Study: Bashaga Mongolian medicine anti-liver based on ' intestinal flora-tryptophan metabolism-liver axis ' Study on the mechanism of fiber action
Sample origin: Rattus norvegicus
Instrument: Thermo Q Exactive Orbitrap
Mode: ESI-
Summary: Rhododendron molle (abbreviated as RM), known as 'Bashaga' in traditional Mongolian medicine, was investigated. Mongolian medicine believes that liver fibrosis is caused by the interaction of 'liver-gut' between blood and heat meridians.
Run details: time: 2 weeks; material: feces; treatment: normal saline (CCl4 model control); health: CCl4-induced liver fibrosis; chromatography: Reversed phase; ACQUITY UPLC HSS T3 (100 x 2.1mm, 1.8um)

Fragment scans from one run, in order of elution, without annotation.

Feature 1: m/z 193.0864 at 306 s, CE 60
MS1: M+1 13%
mz = [101.9236, 177.0550, 61.9870, 193.0865, 151.1285, 68.0500]
intensity = [100, 61, 40, 22, 6, 5]

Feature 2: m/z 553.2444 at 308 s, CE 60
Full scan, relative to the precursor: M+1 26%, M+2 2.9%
mz = [96.9587, 79.9560, 61.9868, 520.9924, 156.8836, 316.7187, 223.2828, 84.0454]
intensity = [100, 18, 10, 9, 9, 8, 8, 7]

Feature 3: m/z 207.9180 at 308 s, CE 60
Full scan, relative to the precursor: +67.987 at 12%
mz = [61.9869, 65.3663, 124.2624, 71.9383, 58.9590]
intensity = [100, 6, 5, 5, 5]

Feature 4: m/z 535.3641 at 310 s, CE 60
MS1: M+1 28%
mz = [310.3192, 236.7536, 61.9868, 509.1009, 149.8120, 126.1019]
intensity = [100, 90, 90, 79, 76, 73]

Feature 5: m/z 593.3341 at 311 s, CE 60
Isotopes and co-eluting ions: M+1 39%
mz = [68.9803, 274.0573, 172.9355, 69.0181]
intensity = [100, 98, 97, 91]

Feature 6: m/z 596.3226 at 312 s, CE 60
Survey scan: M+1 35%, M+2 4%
mz = [160.0393, 132.0444, 567.8624, 521.0090, 450.1931, 163.1161, 55.0287]
intensity = [100, 39, 22, 21, 20, 18, 16]

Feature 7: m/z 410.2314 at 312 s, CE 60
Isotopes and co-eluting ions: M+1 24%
mz = [78.9576, 318.3800, 214.8358, 347.0724]
intensity = [100, 20, 18, 17]

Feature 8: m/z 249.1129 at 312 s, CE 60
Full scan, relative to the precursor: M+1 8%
mz = [61.9870, 223.0408, 216.0686, 74.0949]
intensity = [100, 54, 49, 46]

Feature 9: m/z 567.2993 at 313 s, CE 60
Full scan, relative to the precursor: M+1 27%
mz = [96.9585, 79.9557, 521.0147, 414.7275, 327.1696, 501.3803, 559.0356, 255.2416, 155.9786, 223.9911]
intensity = [100, 58, 16, 16, 15, 15, 14, 14, 14, 13]

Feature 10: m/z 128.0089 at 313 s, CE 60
mz = [95.9266, 118.3368, 58.3853, 85.9422, 51.3688, 101.1018]
intensity = [100, 93, 91, 89, 79, 72]

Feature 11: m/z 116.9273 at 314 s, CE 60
mz = [99.9244, 116.9279, 92.3414]
intensity = [100, 16, 8]

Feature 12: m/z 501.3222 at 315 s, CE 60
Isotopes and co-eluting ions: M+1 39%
mz = [61.9866, 489.2042, 303.8524, 254.8042, 416.2102, 305.3710, 65.0119, 113.9063, 62.0148]
intensity = [100, 85, 84, 81, 77, 67, 66, 64, 54]

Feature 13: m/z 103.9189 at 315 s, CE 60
mz = [103.9188, 87.9237, 92.3406, 66.8008, 58.7400, 60.1799, 52.3355, 50.6203]
intensity = [100, 53, 20, 13, 12, 12, 11, 11]

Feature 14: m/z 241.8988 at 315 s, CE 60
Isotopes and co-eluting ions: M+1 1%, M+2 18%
mz = [103.9189, 61.9869]
intensity = [100, 20]

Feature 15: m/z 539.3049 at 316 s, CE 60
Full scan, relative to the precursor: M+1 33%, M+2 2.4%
mz = [96.9586, 61.9868, 79.9558, 81.0951]
intensity = [100, 27, 22, 4]

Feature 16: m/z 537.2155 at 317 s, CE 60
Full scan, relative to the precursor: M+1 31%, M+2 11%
mz = [96.9587, 61.9869, 391.2857, 79.9560, 429.3733, 103.9190, 379.1513, 132.9770, 520.9895, 237.0728, 438.2433]
intensity = [100, 26, 20, 16, 15, 14, 14, 13, 12, 11, 11]

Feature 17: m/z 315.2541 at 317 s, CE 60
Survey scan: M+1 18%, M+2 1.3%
mz = [315.2536, 96.9585, 79.9558, 174.1878]
intensity = [100, 42, 37, 20]

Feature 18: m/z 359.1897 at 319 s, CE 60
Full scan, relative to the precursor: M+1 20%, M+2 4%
mz = [79.9559]
intensity = [100]

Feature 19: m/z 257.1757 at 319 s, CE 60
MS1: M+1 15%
mz = [92.3424, 175.2821, 86.6676, 109.7238, 116.9859, 53.3586, 52.1048, 50.0047]
intensity = [100, 45, 43, 38, 38, 36, 31, 29]

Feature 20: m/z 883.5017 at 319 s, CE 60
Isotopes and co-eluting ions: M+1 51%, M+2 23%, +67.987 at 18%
mz = [92.3421, 283.6850, 783.9681, 536.1238, 248.4419, 85.2404]
intensity = [100, 14, 14, 13, 12, 11]

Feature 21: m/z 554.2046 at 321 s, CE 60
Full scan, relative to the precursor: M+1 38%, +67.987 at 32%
mz = [61.9869, 96.9586, 162.8385, 267.0907, 156.0511, 79.9560, 249.9537]
intensity = [100, 83, 30, 16, 15, 15, 13]

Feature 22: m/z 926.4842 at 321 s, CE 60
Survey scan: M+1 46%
mz = [914.3187, 806.9689, 258.2578, 282.0010, 135.8810, 88.9596]
intensity = [100, 99, 88, 85, 81, 75]

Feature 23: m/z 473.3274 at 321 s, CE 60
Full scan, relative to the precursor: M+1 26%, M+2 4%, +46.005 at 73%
mz = [366.3902, 413.4464, 333.1269, 61.9870, 82.9850, 167.9042]
intensity = [100, 98, 87, 86, 82, 76]

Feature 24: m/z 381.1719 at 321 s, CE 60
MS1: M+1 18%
mz = [79.9559, 80.9636, 68.0240, 56.0619, 202.8850, 178.8497, 67.0939]
intensity = [100, 18, 5, 5, 5, 4, 4]

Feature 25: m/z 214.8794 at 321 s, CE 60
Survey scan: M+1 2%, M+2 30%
mz = [122.8930, 61.9869, 144.0079]
intensity = [100, 56, 6]

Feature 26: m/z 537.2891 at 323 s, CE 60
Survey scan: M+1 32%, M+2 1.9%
mz = [96.9587, 79.9559, 95.9509, 80.9636, 537.2878]
intensity = [100, 23, 11, 6, 4]

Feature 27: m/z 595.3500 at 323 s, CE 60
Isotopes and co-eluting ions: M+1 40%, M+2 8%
mz = [59.0124, 134.0962, 94.0647, 124.0756, 96.0805, 362.1986, 268.8415, 95.0368, 95.9135]
intensity = [100, 94, 52, 45, 11, 9, 9, 8, 8]

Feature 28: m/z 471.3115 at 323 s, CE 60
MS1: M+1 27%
mz = [96.9589, 79.9560, 397.3107, 229.9211, 67.0072, 51.0196]
intensity = [100, 20, 16, 11, 11, 9]

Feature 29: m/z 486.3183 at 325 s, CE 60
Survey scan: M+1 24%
mz = [61.9869]
intensity = [100]

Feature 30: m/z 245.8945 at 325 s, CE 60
mz = [61.9870, 92.3423]
intensity = [100, 19]

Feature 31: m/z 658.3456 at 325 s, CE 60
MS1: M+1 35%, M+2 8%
mz = [61.9869]
intensity = [100]

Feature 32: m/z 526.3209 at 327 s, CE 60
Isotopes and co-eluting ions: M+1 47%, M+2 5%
mz = [96.9587, 61.9867, 157.8002, 196.0713, 417.8997, 115.8680, 452.6841, 520.9579, 469.7704, 216.1786, 69.9001, 79.9557]
intensity = [100, 78, 69, 68, 68, 66, 65, 62, 62, 59, 53, 51]

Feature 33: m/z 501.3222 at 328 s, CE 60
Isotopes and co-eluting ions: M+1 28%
mz = [61.9868, 154.8819, 175.9719, 66.9712]
intensity = [100, 89, 89, 72]

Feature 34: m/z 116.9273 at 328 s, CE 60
mz = [99.9244, 116.9273, 100.9246]
intensity = [100, 16, 12]

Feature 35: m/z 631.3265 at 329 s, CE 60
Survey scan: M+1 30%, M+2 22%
mz = [548.5189, 61.9866, 405.2376, 399.8642, 121.1639, 77.9083, 207.0140, 146.0434, 56.0397, 50.0083]
intensity = [100, 91, 88, 88, 86, 79, 75, 74, 70, 68]

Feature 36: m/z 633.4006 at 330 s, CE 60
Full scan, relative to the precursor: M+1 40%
mz = [75.0073, 624.1868, 593.3517, 577.7985, 85.0281, 229.0368]
intensity = [100, 30, 26, 26, 23, 22]

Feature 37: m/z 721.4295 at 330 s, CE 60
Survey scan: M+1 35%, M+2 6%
mz = [78.9577, 330.0251, 342.1627, 134.0550]
intensity = [100, 5, 5, 4]

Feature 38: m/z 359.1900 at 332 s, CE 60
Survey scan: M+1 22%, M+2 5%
mz = [79.9560]
intensity = [100]

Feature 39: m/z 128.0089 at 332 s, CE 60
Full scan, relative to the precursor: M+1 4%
mz = [109.9800, 88.9372, 72.9010]
intensity = [100, 79, 66]

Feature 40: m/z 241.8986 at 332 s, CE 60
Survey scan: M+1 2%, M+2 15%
mz = [103.9189, 61.9869]
intensity = [100, 20]

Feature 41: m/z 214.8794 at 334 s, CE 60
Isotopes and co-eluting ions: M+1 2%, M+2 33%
mz = [122.8929, 61.9869, 144.0082]
intensity = [100, 54, 5]

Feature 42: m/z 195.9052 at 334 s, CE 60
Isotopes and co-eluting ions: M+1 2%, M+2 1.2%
mz = [103.9188, 61.9869, 160.8409]
intensity = [100, 22, 12]

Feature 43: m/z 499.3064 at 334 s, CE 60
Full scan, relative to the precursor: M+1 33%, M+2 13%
mz = [92.3421, 58.0005, 445.1809, 98.5232, 57.4954]
intensity = [100, 19, 18, 17, 16]

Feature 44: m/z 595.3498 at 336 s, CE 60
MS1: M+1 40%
mz = [92.3446, 92.3396, 67.4338, 59.0124, 173.3065, 145.5512, 55.2244, 117.4224, 82.2904, 125.7400, 97.3240, 75.2513, 72.6632, 58.7543]
intensity = [100, 51, 38, 37, 34, 34, 33, 33, 32, 32, 30, 30, 30, 29]

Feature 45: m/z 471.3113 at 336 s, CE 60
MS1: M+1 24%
mz = [96.9588, 92.3418, 79.9558, 65.6369, 310.7404, 93.2881, 51.6140]
intensity = [100, 49, 11, 11, 10, 8, 7]

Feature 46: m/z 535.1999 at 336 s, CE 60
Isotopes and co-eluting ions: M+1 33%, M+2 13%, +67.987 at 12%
mz = [61.9869, 521.0594, 96.9587, 360.9348, 354.0163, 422.8694, 263.7938, 184.0387, 64.0083, 56.9482]
intensity = [100, 94, 73, 69, 64, 64, 60, 55, 50, 49]

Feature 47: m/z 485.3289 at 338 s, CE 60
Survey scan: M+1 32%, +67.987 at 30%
mz = [78.9575, 61.9867, 427.7025, 145.9568, 252.8086]
intensity = [100, 74, 47, 43, 41]

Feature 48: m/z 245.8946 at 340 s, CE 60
mz = [61.9869, 92.3415]
intensity = [100, 12]

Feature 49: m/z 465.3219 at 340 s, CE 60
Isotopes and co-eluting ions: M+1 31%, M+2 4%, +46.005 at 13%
mz = [320.0634, 170.7010, 302.8315, 82.5834, 65.1112, 88.2023, 60.0773]
intensity = [100, 94, 94, 87, 85, 82, 71]

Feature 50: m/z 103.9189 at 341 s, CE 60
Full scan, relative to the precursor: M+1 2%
mz = [103.9189, 87.9237, 96.8287, 81.3276, 97.8101, 68.6162, 90.1142, 78.7967, 76.7290, 62.6457, 57.2831]
intensity = [100, 92, 26, 23, 22, 21, 21, 21, 20, 19, 17]

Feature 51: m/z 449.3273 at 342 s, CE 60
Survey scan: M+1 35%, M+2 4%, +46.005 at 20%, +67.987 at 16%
mz = [92.3451, 92.3391, 194.7158, 105.6864, 56.8004, 158.9694, 67.8641, 54.4352]
intensity = [100, 59, 28, 27, 25, 25, 22, 22]

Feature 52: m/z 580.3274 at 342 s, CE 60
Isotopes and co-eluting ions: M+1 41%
mz = [116.0491, 144.0445, 146.0598, 521.0678, 543.2391, 443.5017, 61.9869, 558.3353, 553.2507, 131.0359, 539.8865, 509.7528, 226.9244, 316.7087]
intensity = [100, 55, 9, 8, 8, 7, 7, 7, 7, 7, 7, 6, 6, 6]

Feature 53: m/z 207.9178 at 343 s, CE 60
mz = [61.9869, 66.8727, 142.1483, 57.2619, 67.3129, 73.8529]
intensity = [100, 7, 6, 6, 5, 5]

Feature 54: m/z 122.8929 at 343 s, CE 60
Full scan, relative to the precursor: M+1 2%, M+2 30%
mz = [65.3460, 83.8982, 64.2618, 115.1947, 66.9425, 54.7416]
intensity = [100, 100, 97, 93, 85, 84]

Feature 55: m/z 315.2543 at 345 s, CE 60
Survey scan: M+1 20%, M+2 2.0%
mz = [315.2536, 313.1994, 69.0927, 63.0156]
intensity = [100, 50, 47, 43]

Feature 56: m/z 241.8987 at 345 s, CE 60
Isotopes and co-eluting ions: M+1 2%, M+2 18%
mz = [103.9189, 61.9869]
intensity = [100, 22]

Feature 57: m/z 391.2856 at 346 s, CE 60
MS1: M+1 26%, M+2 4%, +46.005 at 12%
mz = [69.0331, 343.2639, 391.2851, 57.0330, 79.9559, 345.2806, 123.0799, 384.4299, 226.2385, 377.1307]
intensity = [100, 94, 72, 21, 18, 17, 13, 12, 11, 11]

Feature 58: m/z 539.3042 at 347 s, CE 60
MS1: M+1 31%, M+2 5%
mz = [79.9559, 96.9586, 92.3447, 92.3390, 447.5966, 101.7830, 132.3455, 85.3571, 114.7924, 88.5475, 91.3362, 51.6502, 71.1470]
intensity = [100, 93, 25, 19, 11, 11, 10, 9, 9, 9, 9, 8, 8]

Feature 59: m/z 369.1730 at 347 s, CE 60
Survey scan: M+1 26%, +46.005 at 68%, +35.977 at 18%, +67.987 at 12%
mz = [174.8661, 61.9870, 51.0817, 77.9799]
intensity = [100, 98, 91, 85]

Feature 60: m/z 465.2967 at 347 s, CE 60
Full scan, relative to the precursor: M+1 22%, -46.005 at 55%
mz = [96.9586, 329.6755, 61.9871, 329.2187, 449.1620, 64.0079]
intensity = [100, 62, 60, 59, 57, 54]

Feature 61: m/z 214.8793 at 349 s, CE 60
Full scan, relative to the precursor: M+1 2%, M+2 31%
mz = [122.8929, 61.9869, 144.0082]
intensity = [100, 61, 5]

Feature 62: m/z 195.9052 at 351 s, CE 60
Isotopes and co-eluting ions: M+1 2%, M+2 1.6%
mz = [103.9189, 160.8410, 61.9869]
intensity = [100, 35, 21]

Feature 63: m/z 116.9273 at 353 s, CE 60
mz = [99.9244, 116.9274, 100.9246]
intensity = [100, 14, 10]

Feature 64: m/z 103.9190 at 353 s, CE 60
mz = [103.9188, 87.9237, 92.3407, 92.3456, 51.4890, 68.1070, 55.7500, 59.2811]
intensity = [100, 85, 36, 19, 13, 12, 12, 12]

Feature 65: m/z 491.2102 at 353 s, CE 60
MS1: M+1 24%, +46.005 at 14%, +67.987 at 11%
mz = [78.9574, 92.3405, 350.5665, 190.7428, 239.2583, 101.9138, 55.2969, 69.1996]
intensity = [100, 91, 89, 79, 73, 73, 70, 69]

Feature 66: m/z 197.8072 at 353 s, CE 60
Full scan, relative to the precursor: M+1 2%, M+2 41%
mz = [162.8380, 160.8410, 61.9869]
intensity = [100, 39, 12]

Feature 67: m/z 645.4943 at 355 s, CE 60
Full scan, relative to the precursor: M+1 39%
mz = [398.4738, 623.3582, 71.9876, 227.2432, 79.9732, 61.9870, 60.9672]
intensity = [100, 82, 68, 67, 62, 62, 52]

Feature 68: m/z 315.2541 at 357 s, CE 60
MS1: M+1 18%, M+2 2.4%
mz = [315.2537, 125.9569, 114.9558, 60.0214]
intensity = [100, 91, 79, 75]

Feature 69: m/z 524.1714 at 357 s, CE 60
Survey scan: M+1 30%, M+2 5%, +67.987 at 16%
mz = [78.9575, 184.9353, 191.2247, 367.7050, 61.9866, 125.0834]
intensity = [100, 10, 9, 9, 9, 9]

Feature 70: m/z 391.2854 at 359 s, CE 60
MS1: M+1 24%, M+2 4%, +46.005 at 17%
mz = [80.9637, 99.9232, 295.9905, 391.2849, 367.1973, 135.1599]
intensity = [100, 97, 96, 94, 84, 81]

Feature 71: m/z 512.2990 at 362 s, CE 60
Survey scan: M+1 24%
mz = [78.9576, 96.9587, 350.3550, 430.0591, 498.4205, 275.3138, 196.0619, 78.0081, 59.8904]
intensity = [100, 36, 18, 17, 17, 15, 15, 15, 14]

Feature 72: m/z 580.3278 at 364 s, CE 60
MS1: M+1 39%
mz = [116.0492, 144.0442, 146.0602, 131.0368, 382.0978, 56.0758, 174.2108]
intensity = [100, 36, 8, 5, 5, 5, 5]

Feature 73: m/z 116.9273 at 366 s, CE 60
mz = [99.9244, 116.9273, 100.9245]
intensity = [100, 15, 9]

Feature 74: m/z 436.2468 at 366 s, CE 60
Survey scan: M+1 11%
mz = [78.9576, 61.9868, 207.1857, 114.1512, 358.9196, 95.9613, 104.0805]
intensity = [100, 47, 22, 22, 21, 21, 20]

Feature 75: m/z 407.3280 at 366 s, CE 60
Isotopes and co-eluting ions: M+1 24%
mz = [92.3428, 174.6881, 257.5423, 157.7032, 148.3007, 86.2159, 99.9037]
intensity = [100, 27, 24, 23, 22, 22, 21]

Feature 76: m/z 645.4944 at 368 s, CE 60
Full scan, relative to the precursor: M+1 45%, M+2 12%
mz = [112.8714, 61.9868, 468.5657, 196.1166, 171.2139, 108.8608, 161.8924]
intensity = [100, 92, 86, 81, 80, 78, 72]

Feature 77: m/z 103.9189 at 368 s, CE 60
mz = [103.9186, 87.9239, 101.4975, 75.2952, 63.3034, 78.4735, 92.3426, 97.8185, 75.7367, 50.4026, 89.2498, 57.7927, 53.2387]
intensity = [100, 79, 18, 18, 17, 17, 17, 16, 16, 16, 15, 15, 14]

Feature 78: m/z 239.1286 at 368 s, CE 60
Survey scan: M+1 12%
mz = [101.9236, 139.0390, 95.0488, 61.9869, 111.0798, 53.0018, 86.9832, 85.0088]
intensity = [100, 58, 36, 11, 9, 8, 7, 6]

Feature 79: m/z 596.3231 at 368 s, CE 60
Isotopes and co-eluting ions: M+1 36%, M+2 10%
mz = [160.0396, 508.9007, 546.3333, 80.0783, 450.4937, 496.3475, 147.0290, 188.1481]
intensity = [100, 28, 27, 25, 25, 25, 24, 23]

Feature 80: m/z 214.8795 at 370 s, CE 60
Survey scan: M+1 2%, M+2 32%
mz = [122.8929, 61.9869, 144.0080]
intensity = [100, 51, 6]

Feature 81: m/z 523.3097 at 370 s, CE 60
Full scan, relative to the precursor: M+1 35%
mz = [79.9558, 96.9587, 95.9508, 61.9869, 523.3037, 305.0378, 521.0171, 164.1330, 178.1171]
intensity = [100, 23, 10, 6, 5, 5, 5, 5, 4]

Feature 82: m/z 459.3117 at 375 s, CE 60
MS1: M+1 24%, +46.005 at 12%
mz = [410.1713, 112.1023, 277.7121, 113.1023, 50.9353, 85.9622]
intensity = [100, 78, 78, 75, 75, 75]

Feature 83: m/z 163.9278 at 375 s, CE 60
mz = [61.9869, 92.3436, 89.9243, 122.3970]
intensity = [100, 15, 13, 12]

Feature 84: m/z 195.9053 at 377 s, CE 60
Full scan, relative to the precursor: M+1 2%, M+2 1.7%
mz = [103.9189, 160.8412, 61.9870]
intensity = [100, 25, 18]

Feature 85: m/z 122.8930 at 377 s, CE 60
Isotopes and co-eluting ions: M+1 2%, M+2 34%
mz = [92.3420, 122.8918, 111.7526, 56.3377, 82.3373, 50.2994, 62.6652, 109.8068, 62.1090, 57.7206]
intensity = [100, 58, 58, 57, 56, 56, 55, 53, 51, 50]

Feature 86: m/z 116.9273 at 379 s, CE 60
mz = [99.9244, 116.9273, 100.9245]
intensity = [100, 14, 9]

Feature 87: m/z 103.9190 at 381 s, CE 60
mz = [103.9188, 87.9239, 92.3428, 80.2155, 73.4046, 58.2335, 78.3075]
intensity = [100, 92, 75, 13, 13, 12, 12]

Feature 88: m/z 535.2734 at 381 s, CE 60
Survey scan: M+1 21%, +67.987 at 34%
mz = [79.9560, 96.9589, 83.0488, 95.9509, 163.0064, 274.3192, 393.9329, 131.0538, 70.8770, 291.7123, 60.9099]
intensity = [100, 59, 32, 31, 9, 8, 7, 7, 7, 7, 6]

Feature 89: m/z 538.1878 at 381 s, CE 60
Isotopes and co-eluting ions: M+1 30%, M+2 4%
mz = [78.9576, 96.9584, 61.9870, 342.9425, 353.1768, 388.1328, 403.0363, 168.2115]
intensity = [100, 29, 8, 7, 7, 6, 6, 6]

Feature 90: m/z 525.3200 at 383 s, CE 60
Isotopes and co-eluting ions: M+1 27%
mz = [61.9868, 138.0522, 424.0587, 259.8274, 365.2774, 75.9552]
intensity = [100, 62, 60, 57, 53, 47]

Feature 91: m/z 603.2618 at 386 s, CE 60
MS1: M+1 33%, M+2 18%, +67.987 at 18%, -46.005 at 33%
mz = [78.9573, 358.8275, 416.3719, 534.1392]
intensity = [100, 97, 94, 88]
